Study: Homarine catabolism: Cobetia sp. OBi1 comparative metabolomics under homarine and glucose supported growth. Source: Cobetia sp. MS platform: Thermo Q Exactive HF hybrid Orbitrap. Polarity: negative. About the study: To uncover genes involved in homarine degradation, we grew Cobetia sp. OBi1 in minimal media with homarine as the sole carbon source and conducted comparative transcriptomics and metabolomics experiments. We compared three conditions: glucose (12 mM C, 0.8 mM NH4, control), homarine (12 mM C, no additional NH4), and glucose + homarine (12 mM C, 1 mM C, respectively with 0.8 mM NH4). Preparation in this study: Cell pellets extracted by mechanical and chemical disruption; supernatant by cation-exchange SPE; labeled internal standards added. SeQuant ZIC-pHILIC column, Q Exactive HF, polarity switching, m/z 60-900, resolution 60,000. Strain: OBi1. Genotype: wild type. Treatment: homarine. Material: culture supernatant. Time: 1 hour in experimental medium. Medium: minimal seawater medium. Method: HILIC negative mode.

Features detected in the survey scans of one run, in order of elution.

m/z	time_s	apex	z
162.067	742	1.6e5	-
107.024	742	1.5e5	-
138.066	742	1.4e5	-
175.062	742	1.4e5	-
133.051	742	1.3e5	-
198.078	742	1.2e5	-
177.078	742	1.1e5	-
189.078	742	1.1e5	-
100.039	742	1.1e5	-
173.083	742	8.7e4	-
161.083	742	6.7e4	-
211.067	742	6.4e4	-
591.249	743	2.5e5	-
130.040	743	1.9e5	-
118.040	743	1.6e5	-
191.019	743	1.1e5	-
415.142	743	8.3e4	-
61.009	743	6.4e4	-
100.003	743	5.9e4	-
194.939	743	5.7e4	-
375.132	744	3.1e5	-
228.981	744	1.6e5	-
415.112	744	1.4e5	-
227.202	744	7.3e4	-
707.307	745	6.9e4	-
144.975	745	5.3e4	-
375.119	746	1.9e5	-
194.997	746	9.3e4	-
61.036	746	8.1e4	-
351.143	746	5.5e4	-
277.072	747	5.6e4	-
123.999	747	3.7e4	-
159.011	748	5.9e4	-
215.083	748	4.8e4	-
355.154	749	1.4e5	-
219.175	750	6.8e4	-
112.985	750	4.5e4	-
92.024	751	3.6e5	-
145.051	751	3.6e5	-
148.051	751	2.7e5	-
122.035	751	2.2e5	-
65.997	751	1.3e5	-
181.014	751	1.2e5	-
125.035	751	6.5e4	-
339.905	751	5.8e4	-
221.155	751	3.4e4	-
96.976	752	3.7e5	-
245.013	752	1.5e5	-
297.154	752	5.5e4	-
129.055	753	8.9e4	-
200.997	753	7.8e4	-
63.991	753	6.6e4	-
157.086	753	6.2e4	-
182.009	753	3.7e4	-
113.023	753	6.9e4	-
224.039	753	5.5e4	-
105.935	754	6.3e4	-
198.023	755	5.7e4	-
134.981	755	5.6e4	-
133.984	755	5.4e4	-
128.034	757	8.2e4	-
185.010	757	7.2e4	-
152.035	757	6.7e4	-
230.997	758	7.2e4	-
144.975	758	5.9e4	-
115.003	759	1.3e5	-
194.940	759	8.2e4	-
61.017	761	1.5e5	-
96.008	761	8.4e4	-
143.071	761	5.2e4	-
121.051	762	2.7e5	-
130.040	762	2.6e5	-
157.051	762	2.5e5	-
120.056	762	2.5e5	-
105.045	762	2.4e5	-
171.067	762	2.4e5	-
131.036	762	2.4e5	-
107.043	762	2.2e5	-
159.067	762	2.0e5	-
122.035	762	1.9e5	-
133.051	762	1.8e5	-
150.067	762	1.6e5	-
186.078	762	1.6e5	-
144.056	762	1.5e5	-
198.079	762	1.3e5	-
212.018	762	1.1e5	-
90.009	762	9.9e4	-
134.072	762	9.3e4	-
93.019	762	8.8e4	-
96.056	762	7.4e4	-
124.022	762	4.0e4	-
92.024	763	2.6e5	-
148.051	763	2.2e5	-
82.029	763	2.1e5	-
173.083	763	1.0e5	-
149.046	763	9.5e4	-
61.036	763	7.8e4	-
72.992	763	6.6e4	-
406.903	763	6.1e4	-
124.000	763	6.0e4	-
63.991	764	7.2e4	-
172.007	765	6.1e4	-
71.013	766	7.4e4	-
172.976	767	1.1e5	-
249.970	767	6.6e4	-
215.082	767	6.2e4	-
155.946	767	6.1e4	-
197.999	767	5.5e4	-
112.014	767	4.9e4	-
190.974	767	4.4e4	-
138.977	767	1.3e5	-
337.907	768	1.0e5	-
123.954	768	4.8e4	-
121.043	769	5.4e4	-
224.038	769	5.2e4	-
118.040	770	3.3e5	-
163.062	770	2.8e5	-
134.035	770	2.4e5	-
147.067	770	2.0e5	-
175.062	770	1.6e5	-
189.078	770	1.5e5	-
146.072	770	1.0e5	-
170.004	770	9.4e4	-
122.035	771	2.0e5	-
152.986	771	1.7e5	-
110.035	771	1.4e5	-
77.968	771	7.9e4	-
99.988	772	2.1e5	-
215.002	772	1.7e5	-
212.131	772	9.6e4	-
93.018	772	6.7e4	-
114.935	772	6.3e4	-
63.961	772	5.2e4	-
117.091	773	6.5e4	-
111.055	774	1.9e5	-
107.024	774	1.7e5	-
121.040	774	1.3e5	-
155.988	774	8.7e4	-
96.056	774	5.8e4	-
181.014	774	5.1e4	-
235.122	775	1.2e5	-
109.941	775	5.8e4	-
293.177	776	6.6e4	-
212.017	777	9.4e4	-
152.035	777	7.6e4	-
180.958	778	1.7e5	-
162.960	778	8.1e4	-
144.975	778	5.6e4	-
159.011	778	5.1e4	-
219.175	779	7.1e4	-
172.007	779	6.5e4	-
148.961	780	1.4e5	-
96.056	780	7.8e4	-
227.140	780	7.4e4	-
140.965	781	2.1e5	-
259.074	781	9.0e4	-
114.935	781	6.3e4	-
68.013	782	2.7e5	-
136.051	782	2.6e5	-
82.040	782	2.4e5	-
95.024	782	2.0e5	-
66.009	782	2.0e5	-
108.019	782	1.9e5	-
67.029	782	6.9e4	-
122.967	782	6.4e4	-
297.154	782	6.1e4	-
173.046	782	5.6e4	-
238.949	785	7.9e4	-
134.981	785	7.6e4	-
63.991	785	6.9e4	-
78.966	785	6.6e4	-
239.088	785	6.2e4	-
246.930	786	1.0e5	-
188.954	786	6.6e4	-
227.140	787	7.2e4	-
132.983	788	2.0e5	-
222.915	788	8.3e4	-
280.905	789	5.5e4	-
338.896	789	4.7e4	-
72.992	790	7.3e4	-
336.899	790	5.5e4	-
117.091	791	5.4e4	-
147.067	792	1.3e5	-
137.035	792	1.1e5	-
313.932	792	4.7e4	-
180.981	793	1.3e5	-
161.045	793	7.1e4	-
149.046	793	5.7e4	-
133.984	793	5.4e4	-
204.005	794	9.8e4	-
61.027	794	7.8e4	-
108.019	794	7.8e4	-
298.914	794	6.6e4	-
173.083	794	5.7e4	-
61.017	795	9.6e4	-
61.009	795	6.9e4	-
105.935	795	5.4e4	-
117.018	796	9.8e4	-
100.490	797	1.6e5	-
152.035	797	6.7e4	-
277.072	797	5.1e4	-
227.140	799	1.0e5	-
187.062	799	7.6e4	-
478.926	799	6.7e4	-
61.001	800	3.0e5	-
118.040	800	3.0e5	-
131.036	800	2.5e5	-
171.067	800	2.4e5	-
79.956	800	2.2e5	-
216.981	800	1.8e5	-
461.034	800	1.5e5	-
215.997	800	1.3e5	-
144.056	800	1.3e5	-
160.051	800	8.6e4	-
157.086	800	6.8e4	-
161.046	800	6.4e4	-
172.062	800	6.2e4	-
222.968	801	3.3e5	-
452.930	801	2.0e5	-
134.981	801	4.9e4	-
100.986	802	2.7e5	-
240.966	802	2.2e5	-
90.009	802	9.9e4	-
121.040	802	9.7e4	-
61.027	802	9.2e4	-
67.029	802	8.7e4	-
172.007	802	8.0e4	-
93.017	802	7.9e4	-
124.000	802	5.3e4	-
280.959	803	2.5e5	-
262.961	803	1.2e5	-
63.961	803	6.6e4	-
220.976	804	1.9e5	-
158.975	804	1.6e5	-
95.013	804	1.5e5	-
285.965	804	1.3e5	-
256.945	804	1.0e5	-
72.992	804	8.2e4	-
146.024	804	8.1e4	-
123.932	804	4.8e4	-
107.986	805	1.6e5	-
168.981	805	1.2e5	-
156.996	805	1.1e5	-
129.030	805	1.1e5	-
293.176	805	1.1e5	-
204.497	808	3.6e5	2
222.008	808	1.5e5	-
239.088	808	6.3e4	-
205.495	808	5.7e4	-
249.970	812	6.5e4	-
134.981	812	7.6e4	-
61.005	812	6.4e4	-
117.091	812	6.2e4	-
212.017	813	8.5e4	-
238.949	813	7.6e4	-
114.935	814	6.1e4	-
122.967	814	5.0e4	-
92.024	815	3.3e5	-
108.019	815	1.1e5	-
298.914	815	6.8e4	-
230.997	815	6.5e4	-
101.035	815	4.9e4	-
136.051	816	2.9e5	-
171.067	816	2.7e5	-
131.035	816	2.7e5	-
130.040	816	2.6e5	-
163.062	816	2.6e5	-
157.051	816	2.5e5	-
121.051	816	2.5e5	-
148.051	816	2.4e5	-
105.045	816	2.3e5	-
134.035	816	2.2e5	-
118.040	816	2.1e5	-
159.067	816	2.0e5	-
150.067	816	1.9e5	-
123.055	816	1.9e5	-
122.035	816	1.7e5	-
162.067	816	1.5e5	-
149.046	816	1.2e5	-
198.079	816	9.2e4	-
246.930	816	6.2e4	-
259.074	817	6.8e4	-
100.003	817	5.3e4	-
72.992	818	6.6e4	-
134.960	818	6.4e4	-
105.935	818	4.3e4	-
198.954	819	1.2e5	-
112.039	819	5.1e4	-
227.202	820	6.2e4	-
159.011	821	6.1e4	-
190.975	821	5.4e4	-
224.038	821	4.6e4	-
96.969	822	1.0e5	-
227.138	822	9.9e4	-
143.071	822	6.5e4	-
157.086	822	4.1e4	-
128.034	823	8.1e4	-
136.939	824	2.1e5	-
72.008	824	1.8e5	-
152.035	824	9.5e4	-
67.029	824	7.4e4	-
293.177	824	6.7e4	-
144.975	824	6.7e4	-
135.035	824	6.5e4	-
112.998	825	1.4e5	-
120.971	825	4.7e4	-
210.060	826	3.0e5	-
66.009	826	1.5e5	-
114.935	826	7.0e4	-
222.008	826	1.6e5	-
100.003	827	6.5e4	-
176.932	828	1.5e5	-
158.934	828	6.5e4	-
157.086	828	5.4e4	-
141.000	829	3.3e5	-
119.024	829	7.8e4	-
146.024	830	8.6e4	-
219.175	830	6.7e4	-
61.036	830	6.2e4	-
124.002	830	5.0e4	-
68.024	831	6.3e4	-
147.067	832	1.4e5	-
123.901	832	1.0e5	-
117.091	832	5.8e4	-
171.067	833	2.6e5	-
146.035	833	6.7e4	-
116.025	833	6.3e4	-
216.089	833	6.0e4	-
118.040	834	2.2e5	-
202.074	834	9.2e4	-
339.201	834	6.8e4	-
96.056	835	8.2e4	-
210.972	836	2.7e5	-
288.950	836	1.9e5	-
209.976	836	1.1e5	-
161.046	836	6.6e4	-
148.051	837	3.6e5	-
134.035	837	3.4e5	-
120.056	837	3.3e5	-
150.067	837	3.2e5	-
130.040	837	3.2e5	-
163.062	837	3.1e5	-
82.029	837	3.0e5	-
122.035	837	2.8e5	-
95.024	837	2.8e5	-
81.045	837	2.7e5	-
111.055	837	2.7e5	-
107.024	837	2.6e5	-
186.078	837	2.3e5	-
98.024	837	2.3e5	-
110.035	837	2.2e5	-
133.051	837	2.1e5	-
108.019	837	2.0e5	-
124.051	837	2.0e5	-
97.040	837	1.8e5	-
138.067	837	1.6e5	-
187.062	837	1.6e5	-
172.062	837	1.4e5	-
173.046	837	1.3e5	-
121.040	837	1.2e5	-
177.078	837	1.2e5	-
198.079	837	1.1e5	-
149.046	837	1.1e5	-
137.035	837	1.1e5	-
128.035	837	1.1e5	-
173.083	837	1.0e5	-
160.051	837	8.9e4	-
185.010	837	8.8e4	-
270.940	837	5.7e4	-
114.019	838	1.2e5	-
226.003	838	1.1e5	-
100.003	838	6.4e4	-
185.999	839	2.1e5	-
210.992	839	8.1e4	-
227.136	839	1.2e5	-
61.027	839	1.1e5	-
200.997	839	8.4e4	-
115.496	840	9.7e4	-
158.934	840	9.2e4	-
71.013	840	6.6e4	-
190.965	840	5.8e4	-
328.965	841	9.5e4	-
79.956	842	1.8e5	-
115.075	843	2.6e5	-
272.884	843	9.8e4	-
99.008	843	5.8e4	-
348.903	844	1.0e5	-
67.029	844	9.8e4	-
470.885	844	8.7e4	-
283.630	844	8.5e4	-
232.874	844	8.1e4	-
68.024	844	6.9e4	-
117.928	844	6.8e4	-
117.091	844	6.6e4	-
252.915	845	3.6e5	-
97.958	845	2.6e5	-
152.917	845	1.6e5	-
409.002	845	1.4e5	-
61.009	845	9.0e4	-
336.847	845	7.8e4	-
